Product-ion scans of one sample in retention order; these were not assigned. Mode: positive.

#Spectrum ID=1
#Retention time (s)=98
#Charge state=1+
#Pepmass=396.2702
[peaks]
51.025 (100)
55.053 (36)
67.053 (56)
77.035 (35)
78.963 (66)
80.048 (39)
93.068 (49)
95.046 (12)
116.065 (34)
142.073 (40)
185.105 (14)
205.084 (16)
219.082 (20)
278.102 (29)
END

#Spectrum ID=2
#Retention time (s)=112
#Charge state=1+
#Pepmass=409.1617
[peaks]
78.969 (30)
91.050 (14)
94.073 (25)
107.083 (17)
144.042 (100)
154.062 (6)
181.081 (20)
218.074 (21)
218.156 (13)
231.100 (10)
END

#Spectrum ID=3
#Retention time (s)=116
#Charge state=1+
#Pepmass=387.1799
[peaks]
51.017 (6)
65.031 (5)
77.029 (52)
79.045 (38)
80.047 (4)
91.043 (12)
93.057 (5)
103.041 (19)
105.057 (100)
106.062 (10)
END

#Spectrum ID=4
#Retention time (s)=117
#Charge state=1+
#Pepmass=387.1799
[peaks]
51.017 (5)
55.049 (5)
69.023 (6)
77.030 (67)
78.033 (8)
79.045 (36)
91.044 (12)
93.059 (9)
103.043 (28)
104.051 (4)
105.058 (100)
106.062 (14)
END

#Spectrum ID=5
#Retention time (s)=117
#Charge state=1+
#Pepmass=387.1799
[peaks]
77.030 (56)
79.045 (39)
91.043 (10)
93.057 (5)
103.042 (22)
105.058 (100)
106.062 (4)
END

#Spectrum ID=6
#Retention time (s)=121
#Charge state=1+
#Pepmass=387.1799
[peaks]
51.017 (6)
65.032 (5)
77.030 (60)
78.036 (6)
79.046 (54)
91.044 (5)
103.042 (38)
105.058 (100)
106.062 (21)
END

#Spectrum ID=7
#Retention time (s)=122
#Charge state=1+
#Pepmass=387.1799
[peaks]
65.029 (4)
77.028 (42)
79.044 (37)
91.043 (6)
103.042 (23)
105.057 (100)
106.061 (7)
END

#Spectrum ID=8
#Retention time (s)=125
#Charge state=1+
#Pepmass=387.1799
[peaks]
51.017 (8)
65.031 (4)
77.030 (61)
78.032 (10)
79.046 (58)
80.048 (8)
103.043 (25)
105.058 (100)
106.060 (10)
END

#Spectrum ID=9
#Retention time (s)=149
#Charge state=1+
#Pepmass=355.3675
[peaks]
55.063 (15)
57.079 (11)
60.055 (14)
65.048 (11)
69.079 (7)
70.076 (14)
71.080 (5)
71.098 (12)
72.055 (7)
72.093 (100)
73.059 (6)
73.096 (6)
114.107 (7)
END

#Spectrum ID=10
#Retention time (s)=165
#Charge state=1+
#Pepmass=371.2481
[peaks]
157.087 (11)
158.093 (5)
182.095 (7)
184.110 (12)
325.169 (4)
339.186 (100)
340.189 (31)
341.190 (7)
END

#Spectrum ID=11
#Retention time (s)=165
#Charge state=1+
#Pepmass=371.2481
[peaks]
157.087 (17)
158.094 (6)
181.086 (5)
184.111 (11)
325.169 (5)
339.185 (100)
340.188 (21)
END

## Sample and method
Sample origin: Antarctic bacteria
Instrument: Agilent QTOF
Medium: ISP4
Title: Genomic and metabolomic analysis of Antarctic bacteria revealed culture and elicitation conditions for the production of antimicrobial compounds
